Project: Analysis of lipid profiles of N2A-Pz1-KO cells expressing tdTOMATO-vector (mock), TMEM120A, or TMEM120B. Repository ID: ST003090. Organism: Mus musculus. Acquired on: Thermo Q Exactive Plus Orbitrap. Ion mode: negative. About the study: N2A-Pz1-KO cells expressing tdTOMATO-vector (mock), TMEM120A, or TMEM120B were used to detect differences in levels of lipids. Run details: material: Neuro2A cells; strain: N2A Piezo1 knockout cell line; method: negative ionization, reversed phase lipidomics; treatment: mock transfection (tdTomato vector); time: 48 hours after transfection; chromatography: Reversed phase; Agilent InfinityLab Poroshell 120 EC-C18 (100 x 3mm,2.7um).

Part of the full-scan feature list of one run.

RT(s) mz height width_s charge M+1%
1049 292.0250 1.3e5 414 - -
1049 228.1605 4.4e4 26 - -
1050 479.3229 1.5e5 441 - -
1050 239.1289 9.2e4 3 - -
1050 427.2829 1.0e5 42 1 32
1050 340.2103 8.8e4 15 - -
1050 261.0668 4.9e4 12 - -
1051 858.8795 1.5e5 10 1 69
1051 286.0390 7.9e4 2 - -
1051 341.2227 4.1e4 14 - -
1051 227.2017 2.6e5 489 - -
1052 919.9030 9.6e4 11 - -
1052 399.2516 9.5e4 34 - -
1052 315.0929 9.5e4 392 - -
1053 211.0976 7.1e4 67 - -
1053 343.1240 1.4e5 407 - -
1053 918.8997 1.3e5 11 - -
1053 239.1289 7.8e4 2 - -
1054 315.0565 1.7e5 408 - -
1054 429.0533 7.3e4 5 1 27
1055 417.3221 9.1e4 274 - -
1055 286.0390 8.9e4 5 - -
1055 241.0563 4.9e4 76 - -
1055 243.1601 4.2e4 76 - -
1055 239.1289 9.1e4 4 - -
1058 229.1445 4.3e4 160 - -
1058 228.2050 5.3e4 246 - -
1059 286.0390 9.6e4 4 - -
1059 239.1289 8.6e4 9 - -
1059 429.0533 7.2e4 7 - -
1060 410.1618 4.7e4 265 - -
1061 286.0390 1.0e5 3 - -
1064 200.9974 5.0e4 270 - -
1065 286.0390 1.1e5 7 - -
1065 299.2016 5.1e4 222 - -
1068 239.0956 5.6e4 5 - -
1069 429.0540 9.4e4 13 1 29
1072 239.1290 9.0e4 9 - -
1074 350.1253 7.3e4 360 - -
1077 239.1290 8.7e4 4 1 17
1079 429.0541 9.9e4 11 1 23
1081 239.1289 7.8e4 3 - -
1086 298.1563 7.0e4 355 - -
1086 286.0390 1.1e5 18 - -
1087 239.1290 9.3e4 15 - -
1090 286.0390 1.2e5 10 - -
1093 429.0541 1.1e5 15 - -
1094 239.0957 6.0e4 31 - -
1100 239.1289 6.6e4 4 - -
1102 239.1290 8.7e4 7 - -
1103 286.0390 1.1e5 8 - -
1107 286.0390 1.0e5 3 - -
1107 405.3010 5.3e4 267 - -
1110 239.1289 8.3e4 6 - -
1112 286.0390 1.3e5 6 1 12
1115 467.2439 2.0e5 450 - -
1115 326.1875 1.4e5 206 - -
1116 239.1289 7.3e4 2 - -
1118 405.0099 6.0e4 266 - -
1118 239.0955 5.3e4 5 - -
1118 239.1290 8.2e4 11 - -
1120 291.9887 5.4e4 271 - -
1122 239.0956 5.5e4 7 - -
1122 550.9100 4.1e4 140 - -
1128 286.0390 1.2e5 19 - -
1128 239.1290 8.9e4 16 - -
1128 239.0956 5.7e4 11 - -
1129 283.1039 5.6e4 38 - -
1130 396.1462 5.9e4 262 - -
1132 393.1717 1.4e5 321 - -
1134 400.9529 4.2e4 105 - -
1134 217.0286 5.7e4 267 - -
1138 286.0390 1.3e5 5 - -
1139 366.2706 1.3e5 341 - -
1146 379.1560 5.9e4 206 - -
1148 239.1290 7.3e4 8 - -
1148 239.0955 4.6e4 6 - -
1151 239.1290 7.9e4 7 - -
1155 286.0390 1.3e5 25 - -
1160 239.1290 6.3e4 4 - -
1164 239.1290 7.1e4 6 - -
1166 239.0956 5.2e4 9 - -
1166 432.0290 5.3e4 70 - -
1167 286.0390 1.3e5 5 1 12
1169 422.2135 4.5e4 136 - -
1170 239.1290 8.6e4 5 - -
1171 624.9195 5.9e4 439 - -
1171 257.0147 4.7e4 142 - -
1172 448.2737 4.9e4 187 - -
1173 286.0390 1.4e5 24 - -
1173 216.9922 4.9e4 223 - -
1174 288.0101 1.9e5 269 - -
1176 429.0547 1.4e5 224 - -
1181 345.9686 8.0e4 252 - -
1181 239.0956 5.3e4 9 - -
1181 239.1290 7.6e4 9 - -
1185 239.1290 7.3e4 11 - -
1187 239.0956 7.3e4 5 - -
1187 348.0545 6.7e4 254 - -
1191 257.2399 9.2e4 10 - -
1191 239.0956 4.8e4 4 - -
1194 211.0589 4.1e4 15 - -
1197 286.0390 1.3e5 9 - -
1197 257.2398 8.5e4 5 - -
1197 239.1289 6.5e4 3 - -
1199 239.1289 6.2e4 3 - -
1203 239.1290 7.3e4 11 - -
1203 430.0579 4.2e4 37 - -
1204 341.9116 4.2e4 162 - -
1207 351.2515 4.9e4 61 - -
1211 417.2104 4.5e4 48 - -
1211 257.2398 8.5e4 18 - -
1214 239.1290 6.9e4 8 - -
1214 318.9497 5.0e4 24 - -
1214 286.0390 1.4e5 21 - -
1215 368.9306 4.1e4 65 - -
1216 239.0956 5.3e4 25 - -
1220 239.0955 5.0e4 4 - -
1223 239.0955 5.4e4 3 - -
1224 239.1290 7.2e4 7 - -
1227 239.0956 5.7e4 9 - -
1228 239.1288 6.1e4 2 - -
1229 347.0512 3.3e5 268 - -
1229 447.2704 1.6e5 272 - -
1230 239.1290 6.8e4 11 - -
1231 407.1873 1.0e5 340 - -
1231 257.2399 8.5e4 19 - -
1235 286.0390 1.5e5 19 - -
1241 239.0957 6.0e4 13 - -
1243 257.2399 8.6e4 12 - -
1244 239.1289 6.1e4 2 - -
1248 286.0390 1.4e5 12 - -
1249 705.9217 4.6e4 145 - -
1250 392.9752 5.7e4 150 - -
1250 419.2391 1.9e5 273 - -
1251 338.2393 1.3e5 341 - -
1253 239.1290 6.9e4 12 - -
1254 241.2174 1.8e5 79 - -
1255 257.2399 8.3e4 15 - -
1257 370.0132 1.7e5 259 - -
1258 239.0956 6.2e4 13 - -
1259 239.1289 6.3e4 3 - -
1260 205.0368 5.8e4 288 - -
1260 421.2031 7.3e4 270 - -
1260 509.2858 6.9e4 225 1 40
1263 534.0190 6.9e4 165 - -
1264 427.9719 7.5e4 247 - -
1266 239.0956 5.3e4 8 - -
1266 239.1290 7.5e4 13 - -
1268 260.9911 1.3e5 270 - -
1271 224.0234 1.2e5 243 - -
1272 239.0956 5.1e4 5 - -
1272 286.0391 1.3e5 15 - -
1274 452.0163 1.2e5 232 - -
1274 283.9531 5.6e4 159 - -
1275 286.0390 1.2e5 3 - -
1275 430.0579 4.2e4 39 - -
1276 239.0956 5.5e4 6 - -
1277 239.1290 6.6e4 11 - -
1278 511.0572 9.6e4 236 - -
1280 347.1509 1.0e5 320 - -
1280 239.0956 5.4e4 15 - -
1280 342.9941 1.8e5 275 - -
1282 514.0317 4.1e4 51 - -
1283 424.9973 1.2e5 261 - -
1286 343.0513 4.5e4 319 - -
1287 239.1289 5.8e4 3 - -
1287 450.2448 4.1e4 49 - -
1288 365.9562 1.0e5 215 - -
1288 372.9877 4.4e4 126 - -
1289 257.2399 8.6e4 38 - -
1290 481.2546 7.3e4 222 - -
1290 509.9747 5.3e4 192 - -
1291 239.1289 6.7e4 4 - -
1294 529.2732 5.0e4 164 - -
1295 239.0956 5.3e4 8 - -
1297 286.0390 1.4e5 39 - -
1302 263.0411 1.4e5 146 - -
1302 263.9657 5.1e4 34 - -
1302 239.0956 5.0e4 3 - -
1303 262.9882 5.4e4 62 - -
1303 426.9945 5.1e4 32 - -
1303 219.0065 6.0e4 240 - -
1303 487.0128 4.8e4 105 - -
1304 239.0956 5.4e4 10 - -
1305 204.0000 5.4e4 114 - -
1305 501.2420 7.1e4 190 - -
1307 345.0845 5.5e4 120 - -
1308 257.2399 7.6e4 9 - -
1309 344.0917 7.4e4 388 - -
1310 420.2424 5.5e4 196 - -
1311 286.0032 4.1e4 69 - -
1311 234.9759 7.2e4 206 - -
1311 344.9912 6.4e4 260 - -
1312 345.0441 1.1e5 118 - -
1312 427.0474 5.3e4 104 - -
1313 239.1290 7.3e4 13 - -
1315 257.2398 7.2e4 4 - -
1318 286.0390 1.3e5 4 - -
1319 271.0200 7.0e4 221 - -
